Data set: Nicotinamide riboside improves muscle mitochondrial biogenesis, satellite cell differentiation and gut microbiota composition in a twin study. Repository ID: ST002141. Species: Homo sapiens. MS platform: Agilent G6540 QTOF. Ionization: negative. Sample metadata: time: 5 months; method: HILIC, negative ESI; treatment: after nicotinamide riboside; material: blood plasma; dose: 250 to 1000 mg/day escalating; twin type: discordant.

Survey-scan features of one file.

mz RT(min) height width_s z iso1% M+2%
330.700 3.35 9.7e2 19 - - -
558.488 3.36 1.1e3 10 - - -
590.997 3.36 9.8e2 46 - - -
404.996 3.36 9.7e2 4 - - -
423.002 3.37 1.2e3 45 - - -
514.999 3.37 1.2e3 13 - - -
575.000 3.37 1.1e3 12 - - -
437.001 3.37 9.2e2 4 - - -
260.761 3.37 9.1e2 17 - - -
486.999 3.37 8.9e2 10 - - -
410.997 3.37 8.4e2 3 - - -
630.424 3.37 8.0e2 13 - - -
112.896 3.38 1.2e3 9 - - -
374.992 3.38 1.1e3 5 - - -
632.420 3.38 1.1e3 15 - - -
611.002 3.38 1.0e3 12 - - -
1008.073 3.38 1.0e3 10 - - -
587.000 3.38 9.5e2 4 - - -
641.000 3.38 9.3e2 9 - - -
274.995 3.38 9.2e2 4 - - -
458.988 3.38 9.0e2 4 - - -
691.000 3.38 8.9e2 21 - - -
708.351 3.38 8.9e2 9 - - -
424.993 3.38 8.8e2 5 - - -
735.004 3.38 8.3e2 18 - - -
609.000 3.39 1.2e3 10 - - -
669.002 3.39 1.1e3 34 - - -
468.993 3.39 1.1e3 6 - - -
498.999 3.39 1.1e3 8 - - -
534.997 3.39 1.1e3 34 - - -
637.004 3.39 1.1e3 39 - - -
446.994 3.39 1.0e3 4 - - -
302.992 3.39 1.0e3 15 - - -
631.000 3.39 1.0e3 21 - - -
531.000 3.39 9.7e2 4 - - -
706.355 3.39 9.7e2 14 - - -
645.001 3.39 9.6e2 15 - - -
322.995 3.39 9.5e2 5 - - -
527.000 3.39 9.5e2 4 - - -
433.001 3.39 9.0e2 6 - - -
543.000 3.39 9.0e2 6 - - -
478.998 3.39 9.0e2 20 - - -
740.999 3.39 8.5e2 15 - - -
679.002 3.39 8.3e2 5 - - -
780.999 3.39 8.1e2 9 - - -
695.003 3.39 7.9e2 10 - - -
362.992 3.39 7.9e2 15 - - -
1006.078 3.40 1.2e3 8 - - -
673.000 3.40 1.2e3 18 - - -
456.996 3.40 1.2e3 6 - - -
522.998 3.40 1.2e3 8 - - -
604.999 3.40 1.2e3 72 - - -
432.998 3.40 1.1e3 9 - - -
370.990 3.40 1.1e3 5 - - -
616.996 3.40 1.0e3 4 - - -
578.997 3.40 1.0e3 18 - - -
676.997 3.40 9.9e2 24 - - -
427.000 3.40 9.7e2 6 - - -
528.999 3.40 9.7e2 13 - - -
240.991 3.40 9.5e2 6 - - -
674.999 3.40 9.5e2 8 - - -
656.994 3.40 9.5e2 10 - - -
869.008 3.40 9.1e2 12 - - -
697.007 3.40 9.0e2 6 - - -
561.001 3.40 8.7e2 8 - - -
254.990 3.40 8.6e2 12 - - -
783.008 3.40 8.6e2 7 - - -
699.007 3.40 8.6e2 5 - - -
544.992 3.40 8.3e2 13 - - -
607.004 3.40 8.3e2 9 - - -
893.014 3.40 8.2e2 4 - - -
839.004 3.40 8.2e2 21 - - -
761.011 3.40 8.0e2 7 - - -
236.998 3.40 8.0e2 9 - - -
811.007 3.40 7.9e2 9 - - -
700.997 3.40 7.8e2 5 - - -
404.989 3.41 1.1e3 6 - - -
583.003 3.41 1.1e3 11 - - -
162.840 3.41 1.1e3 15 - - -
612.999 3.41 1.1e3 23 - - -
638.998 3.41 1.1e3 26 - - -
334.694 3.41 1.1e3 12 - - -
572.999 3.41 1.0e3 16 - - -
545.004 3.41 1.0e3 7 - - -
623.002 3.41 1.0e3 11 - - -
476.994 3.41 1.0e3 40 - - -
505.000 3.41 1.0e3 31 - - -
558.998 3.41 9.9e2 4 - - -
646.999 3.41 9.8e2 9 - - -
482.559 3.41 9.8e2 17 - - -
681.003 3.41 9.2e2 13 - - -
494.991 3.41 9.2e2 6 - - -
518.998 3.41 9.0e2 12 - - -
634.998 3.41 8.7e2 27 - - -
589.001 3.41 8.7e2 6 - - -
633.004 3.41 8.5e2 6 - - -
364.994 3.41 8.3e2 6 - - -
714.999 3.41 8.3e2 4 - - -
857.007 3.41 8.2e2 24 - - -
549.000 3.42 1.1e3 21 - - -
